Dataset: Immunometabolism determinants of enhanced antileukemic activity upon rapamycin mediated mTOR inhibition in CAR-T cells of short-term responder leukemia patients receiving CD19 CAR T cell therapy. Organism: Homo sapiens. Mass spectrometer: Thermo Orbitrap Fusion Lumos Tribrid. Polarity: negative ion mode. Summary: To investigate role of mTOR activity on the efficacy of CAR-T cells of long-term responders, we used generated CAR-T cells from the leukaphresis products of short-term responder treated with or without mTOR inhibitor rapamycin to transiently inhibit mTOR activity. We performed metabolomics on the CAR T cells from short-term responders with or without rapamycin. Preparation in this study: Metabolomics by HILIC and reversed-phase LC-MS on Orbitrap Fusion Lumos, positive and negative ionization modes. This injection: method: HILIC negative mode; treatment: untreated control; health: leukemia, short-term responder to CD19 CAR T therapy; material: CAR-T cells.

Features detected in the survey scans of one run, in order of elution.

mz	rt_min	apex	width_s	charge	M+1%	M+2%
94.981	13.69	1.9e5	4	-	-	-
96.976	13.69	1.2e5	4	-	-	-
115.040	13.70	2.4e5	3	-	-	-
129.056	13.73	1.9e5	16	-	-	-
240.871	13.73	1.0e5	79	-	-	-
237.871	13.73	7.2e4	76	-	-	-
236.870	13.73	4.4e4	79	-	-	-
87.009	13.74	1.8e5	5	-	-	-
101.024	13.74	1.8e5	8	-	-	-
238.870	13.76	7.9e4	80	-	-	-
96.976	13.78	1.2e5	5	-	-	-
121.030	13.79	2.1e5	6	-	-	-
132.868	13.80	2.4e5	37	-	-	-
115.040	13.82	2.4e5	10	-	-	-
292.914	13.82	1.9e5	126	-	-	-
234.872	13.82	6.2e4	82	-	-	-
242.873	13.83	4.7e4	73	-	-	-
210.910	13.84	2.9e5	105	-	-	-
72.993	13.84	1.4e5	8	-	-	-
133.014	13.85	2.5e5	2	-	-	-
129.056	13.86	1.8e5	4	-	-	-
308.887	13.86	5.5e4	84	-	-	-
101.024	13.87	1.8e5	4	-	-	-
87.009	13.87	1.8e5	4	-	-	-
131.035	13.90	1.0e5	67	-	-	-
129.056	13.91	1.7e5	5	-	-	-
254.959	13.93	2.4e5	126	-	-	-
121.030	13.93	2.1e5	6	-	-	-
101.024	13.93	1.9e5	4	-	-	-
233.978	13.93	1.8e5	93	-	-	-
276.941	13.94	1.4e5	124	-	-	-
72.993	13.94	1.3e5	3	-	-	-
368.900	13.94	8.2e4	80	-	-	-
220.996	13.94	7.1e4	100	-	-	-
96.976	13.96	1.2e5	5	-	-	-
129.056	13.96	1.7e5	3	-	-	-
352.928	13.97	6.0e4	70	-	-	-
374.992	14.01	9.5e4	70	-	-	-
72.993	14.02	1.4e5	38	-	-	-
390.965	14.04	1.2e5	80	-	-	-
121.030	14.05	2.2e5	7	-	-	-
230.980	14.05	1.6e5	93	-	-	-
133.014	14.05	1.5e5	8	-	-	-
219.007	14.05	4.1e4	80	-	-	-
202.987	14.05	6.0e4	102	-	-	-
96.976	14.06	1.0e5	5	-	-	-
87.009	14.10	1.9e5	4	-	-	-
101.024	14.10	1.9e5	8	-	-	-
374.917	14.12	5.4e4	94	-	-	-
133.014	14.15	1.3e5	50	-	-	-
96.976	14.16	9.9e4	3	-	-	-
94.981	14.18	1.6e5	9	-	-	-
268.942	14.24	5.0e5	89	-	-	-
129.056	14.24	2.0e5	18	-	-	-
101.024	14.26	2.0e5	4	-	-	-
96.976	14.26	9.5e4	6	-	-	-
121.030	14.28	2.2e5	11	-	-	-
101.024	14.32	1.9e5	4	1	8	-
244.965	14.32	6.7e4	39	-	-	-
127.001	14.33	1.1e5	6	-	-	-
242.966	14.33	9.9e4	41	-	-	-
240.970	14.37	2.0e5	44	-	-	-
94.981	14.37	1.6e5	7	-	-	-
96.976	14.38	1.1e5	3	-	-	-
215.960	14.39	3.1e5	80	1	6	-
132.868	14.41	1.8e5	5	-	-	-
121.030	14.42	2.3e5	10	-	-	-
101.024	14.43	2.1e5	9	-	-	-
132.868	14.45	2.3e5	4	-	-	-
87.009	14.49	2.1e5	20	-	-	-
132.868	14.52	2.4e5	4	-	-	-
101.024	14.52	2.1e5	13	-	-	-
96.976	14.52	1.2e5	4	-	-	-
247.956	14.54	5.3e4	61	-	-	-
127.040	14.54	4.2e4	151	-	-	-
94.981	14.56	1.4e5	9	-	-	-
122.033	14.57	5.1e4	153	-	-	-
314.979	14.61	1.2e5	86	-	-	-
132.868	14.62	2.2e5	6	-	-	-
94.981	14.63	1.5e5	4	-	-	-
115.040	14.64	3.1e5	69	-	-	-
87.009	14.69	2.0e5	8	-	-	-
132.868	14.70	2.6e5	7	-	-	-
170.833	14.70	6.6e4	15	-	-	-
96.976	14.71	1.3e5	5	-	-	-
99.009	14.71	4.4e4	42	-	-	-
185.118	14.73	6.3e4	130	-	-	-
109.041	14.75	5.0e4	126	-	-	-
87.009	14.76	1.9e5	5	-	-	-
101.024	14.78	2.1e5	6	-	-	-
132.868	14.79	2.4e5	4	-	-	-
122.025	14.79	6.6e4	125	-	-	-
96.976	14.80	1.3e5	4	-	-	-
87.009	14.81	2.0e5	8	-	-	-
138.020	14.82	1.3e5	242	-	-	-
135.045	14.82	4.4e4	153	-	-	-
157.087	14.83	1.1e5	232	-	-	-
339.200	14.83	9.2e4	50	1	24	-
129.056	14.84	2.3e5	43	-	-	-
94.981	14.84	1.4e5	9	-	-	-
101.024	14.85	2.2e5	5	-	-	-
143.071	14.85	1.3e5	232	-	-	-
127.001	14.85	1.1e5	12	-	-	-
273.979	14.86	4.2e4	37	-	-	-
325.184	14.87	1.8e5	126	-	-	-
174.954	14.87	1.2e5	117	-	-	-
297.153	14.88	6.3e4	126	-	-	-
358.944	14.88	4.4e4	118	-	-	-
171.103	14.89	1.4e5	154	-	-	-
311.169	14.90	1.7e5	155	1	20	-
98.972	14.90	7.8e4	37	-	-	-
237.091	14.90	4.8e4	2	-	-	-
121.030	14.92	2.5e5	35	-	-	-
117.056	14.92	6.9e4	233	-	-	-
305.023	14.92	4.5e4	65	-	-	-
381.009	14.93	6.2e4	69	-	-	-
292.946	14.93	5.4e4	35	-	-	-
294.179	14.93	5.2e4	123	-	-	-
299.006	14.94	2.2e5	84	1	10	-
286.898	14.94	7.4e4	83	-	-	-
208.921	14.94	7.3e4	87	-	-	-
236.105	14.94	5.4e4	43	-	-	-
269.212	14.94	4.9e4	81	-	-	-
213.150	14.94	4.7e4	117	-	-	-
314.928	14.94	4.1e4	33	-	-	-
255.233	14.95	4.4e5	248	-	-	-
132.868	14.95	2.7e5	9	-	-	-
234.921	14.95	7.3e4	112	-	-	-
235.954	14.95	7.0e4	35	-	-	-
243.010	14.95	6.0e4	34	-	-	-
286.912	14.95	5.9e4	29	-	-	-
270.926	14.95	4.7e4	28	-	-	-
134.865	14.96	2.1e5	137	-	-	-
136.863	14.96	8.3e4	46	-	-	-
239.060	14.96	8.1e4	40	-	-	-
221.155	14.96	5.8e4	50	-	-	-
232.925	14.98	3.4e5	120	-	-	-
208.935	14.98	3.2e5	36	-	-	-
210.931	14.98	1.6e5	38	-	-	-
103.040	14.98	1.0e5	228	-	-	-
256.236	14.98	7.8e4	248	-	-	-
223.028	14.98	7.3e4	33	-	-	-
101.024	14.99	2.3e5	7	-	-	-
87.009	15.00	2.1e5	16	1	4	-
100.004	15.02	1.0e5	5	-	-	-
132.030	15.02	7.8e4	12	-	-	-
85.004	15.03	4.7e5	15	-	-	-
90.020	15.04	8.7e4	12	-	-	-
88.004	15.05	1.0e5	15	-	-	-
208.984	15.05	4.5e4	14	-	-	-
202.079	15.12	5.3e4	2	-	-	-
291.989	15.14	3.9e5	3	1	8	-
72.993	15.14	3.4e5	21	-	-	-
84.009	15.14	2.9e5	20	1	3	-
201.025	15.14	2.4e5	3	1	24	14
114.020	15.14	2.3e5	15	-	-	-
102.020	15.14	2.2e5	19	-	-	-
249.978	15.14	2.0e5	3	-	-	-
234.976	15.14	1.6e5	3	-	-	-
116.035	15.14	1.6e5	20	-	-	-
100.004	15.14	1.4e5	11	-	-	-
112.004	15.14	7.5e4	14	-	-	-
126.020	15.14	6.1e4	16	-	-	-
153.031	15.14	5.6e4	16	-	-	-
115.015	15.14	5.2e4	14	-	-	-
80.002	15.14	4.4e4	15	-	-	-
144.030	15.14	4.1e4	15	-	-	-
129.031	15.14	5.4e4	16	-	-	-
176.936	15.24	6.5e4	17	-	-	-
194.947	15.26	1.1e5	18	-	-	-
196.048	15.26	5.3e4	14	-	-	-
411.007	15.27	9.9e4	12	1	10	-
278.987	15.27	5.2e4	16	-	-	-
90.010	15.28	4.5e5	3	-	-	-
125.036	15.28	4.3e5	4	1	5	-
121.041	15.28	4.1e5	5	1	6	11
99.020	15.28	4.1e5	5	-	-	-
108.020	15.28	4.0e5	5	-	-	-
86.025	15.28	3.9e5	5	-	-	-
93.009	15.28	3.5e5	4	-	-	-
111.020	15.28	3.4e5	4	-	-	-
113.036	15.28	3.2e5	4	-	-	-
137.036	15.28	3.0e5	4	1	6	-
96.009	15.28	2.9e5	4	-	-	-
116.025	15.28	2.6e5	4	-	-	-
140.047	15.28	2.2e5	5	-	-	-
152.047	15.28	2.2e5	5	-	-	-
120.020	15.28	2.0e5	4	-	-	-
166.062	15.28	1.9e5	5	-	-	-
127.051	15.28	1.9e5	5	-	-	-
123.020	15.28	1.7e5	4	-	-	-
169.062	15.28	1.6e5	5	-	-	-
98.036	15.28	1.6e5	5	-	-	-
178.062	15.28	1.5e5	5	-	-	-
112.040	15.28	1.5e5	5	-	-	-
89.015	15.28	1.5e5	4	-	-	-
138.031	15.28	1.4e5	4	-	-	-
110.025	15.28	1.4e5	5	-	-	-
146.036	15.28	1.4e5	4	-	-	-
81.046	15.28	1.4e5	6	-	-	-
151.051	15.28	1.3e5	4	-	-	-
155.046	15.28	1.3e5	4	-	-	-
154.062	15.28	1.2e5	5	-	-	-
150.031	15.28	1.2e5	4	-	-	-
179.057	15.28	1.1e5	5	-	-	-
193.073	15.28	1.0e5	5	-	-	-
128.035	15.28	9.7e4	21	-	-	-
141.030	15.28	9.3e4	4	-	-	-
111.056	15.28	9.0e4	5	-	-	-
108.057	15.28	8.4e4	5	-	-	-
101.036	15.28	8.4e4	4	-	-	-
135.020	15.28	8.3e4	4	-	-	-
80.002	15.28	8.2e4	3	-	-	-
94.005	15.28	7.8e4	4	-	-	-
176.047	15.28	7.7e4	4	-	-	-
132.020	15.28	7.2e4	4	-	-	-
217.073	15.28	6.7e4	4	-	-	-
167.046	15.28	6.6e4	5	-	-	-
214.073	15.28	6.3e4	5	-	-	-
84.020	15.28	6.2e4	5	-	-	-
147.031	15.28	6.1e4	4	-	-	-
208.073	15.28	6.1e4	5	-	-	-
182.057	15.28	5.8e4	5	-	-	-
85.041	15.28	5.7e4	5	-	-	-
100.999	15.28	5.5e4	3	-	-	-
94.041	15.28	5.5e4	4	-	-	-
143.036	15.28	5.3e4	4	-	-	-
158.036	15.28	5.3e4	4	-	-	-
87.020	15.28	5.3e4	20	-	-	-
72.009	15.28	5.2e4	19	-	-	-
103.018	15.28	5.1e4	4	-	-	-
159.031	15.28	5.1e4	4	-	-	-
194.057	15.28	5.1e4	4	-	-	-
180.041	15.28	5.0e4	4	-	-	-
143.046	15.28	5.0e4	4	-	-	-
162.031	15.28	4.9e4	4	-	-	-
96.020	15.28	4.6e4	5	-	-	-
177.042	15.28	4.5e4	4	-	-	-
153.067	15.28	4.4e4	4	-	-	-
170.057	15.28	4.1e4	4	-	-	-
105.046	15.29	4.8e5	5	1	9	93
107.036	15.29	4.6e5	5	1	5	6
110.036	15.29	4.5e5	5	1	4	-
145.052	15.29	4.4e5	5	1	7	10
132.057	15.29	4.4e5	5	1	7	-
120.057	15.29	3.9e5	5	1	7	-
118.041	15.29	3.6e5	5	1	6	-
163.063	15.29	3.3e5	5	-	-	-
123.056	15.29	3.1e5	5	1	7	9
150.067	15.29	2.8e5	5	-	-	-
139.051	15.29	2.7e5	5	1	7	-
131.036	15.29	2.7e5	4	1	6	-
119.025	15.29	2.4e5	4	1	8	-
164.046	15.29	2.3e5	4	1	9	-
175.062	15.29	2.2e5	5	-	-	-
162.067	15.29	2.0e5	5	1	10	-
74.025	15.29	1.9e5	18	-	-	-
133.052	15.29	1.9e5	5	-	-	-
104.025	15.29	1.9e5	4	-	-	-
138.067	15.29	1.9e5	5	-	-	-
160.052	15.29	1.8e5	4	-	-	-
149.047	15.29	1.7e5	4	-	-	-
133.041	15.29	1.7e5	4	-	-	-
115.051	15.29	1.7e5	6	-	-	-
161.047	15.29	1.7e5	4	-	-	-
159.068	15.29	1.6e5	5	-	-	-
187.063	15.29	1.6e5	4	-	-	-
121.052	15.29	1.5e5	5	-	-	-
189.078	15.29	1.5e5	5	-	-	-
205.073	15.29	1.4e5	5	-	-	-
82.041	15.29	1.3e5	5	-	-	-
126.031	15.29	1.3e5	4	-	-	-
147.068	15.29	1.3e5	5	-	-	-
135.056	15.29	1.2e5	5	-	-	-
173.047	15.29	1.1e5	4	-	-	-
191.057	15.29	1.1e5	4	-	-	-
177.078	15.29	1.0e5	5	-	-	-
201.078	15.29	1.0e5	5	-	-	-
100.040	15.29	9.2e4	6	-	-	-
96.057	15.29	8.3e4	5	-	-	-
180.078	15.29	8.3e4	5	-	-	-
142.041	15.29	7.9e4	5	-	-	-
149.036	15.29	7.9e4	4	-	-	-
135.031	15.29	7.7e4	4	-	-	-
134.072	15.29	7.6e4	5	-	-	-
190.062	15.29	7.1e4	5	-	-	-
192.078	15.29	7.0e4	4	-	-	-
174.067	15.29	6.9e4	5	-	-	-
203.057	15.29	6.7e4	4	-	-	-
115.030	15.29	6.6e4	4	-	-	-
173.083	15.29	6.5e4	5	-	-	-
216.089	15.29	6.4e4	5	-	-	-
141.067	15.29	6.3e4	5	-	-	-
137.047	15.29	6.2e4	4	-	-	-
93.046	15.29	6.2e4	4	-	-	-
228.089	15.29	5.9e4	4	-	-	-
172.063	15.29	5.9e4	5	-	-	-
219.089	15.29	5.7e4	4	-	-	-
168.041	15.29	5.4e4	4	-	-	-
188.058	15.29	5.2e4	5	-	-	-
168.078	15.29	5.2e4	5	-	-	-
117.046	15.29	5.0e4	4	-	-	-
207.089	15.29	4.9e4	4	-	-	-
156.057	15.29	4.6e4	5	-	-	-
151.063	15.29	4.5e4	4	-	-	-
163.051	15.29	4.5e4	4	-	-	-
164.083	15.29	4.4e4	5	-	-	-
199.062	15.29	4.4e4	5	-	-	-
96.033	15.29	4.3e4	4	-	-	-
218.068	15.29	4.3e4	4	-	-	-
213.078	15.29	4.3e4	4	-	-	-
167.057	15.29	4.2e4	4	-	-	-
96.046	15.29	4.1e4	4	-	-	-
232.084	15.29	4.1e4	5	-	-	-
186.079	15.30	6.1e4	5	-	-	-
198.078	15.30	4.9e4	5	-	-	-
172.052	15.30	4.5e4	5	-	-	-
87.045	15.31	1.6e5	13	-	-	-
171.067	15.31	1.5e5	5	-	-	-
111.009	15.31	7.6e4	13	-	-	-
165.078	15.31	5.6e4	5	-	-	-
103.015	15.31	5.3e4	5	-	-	-
260.997	15.31	5.3e4	22	-	-	-
190.073	15.31	5.1e4	5	-	-	-
328.984	15.31	4.9e4	14	-	-	-
293.003	15.31	4.2e4	16	-	-	-
157.052	15.32	1.9e5	5	-	-	-
112.015	15.32	1.3e5	4	-	-	-
216.928	15.32	1.3e5	12	-	-	-
144.057	15.32	1.2e5	5	-	-	-
146.072	15.32	7.9e4	5	-	-	-
243.006	15.32	5.3e4	16	-	-	-
203.094	15.32	4.3e4	5	-	-	-
198.918	15.34	5.4e4	12	-	-	-
245.984	15.34	4.4e4	7	-	-	-
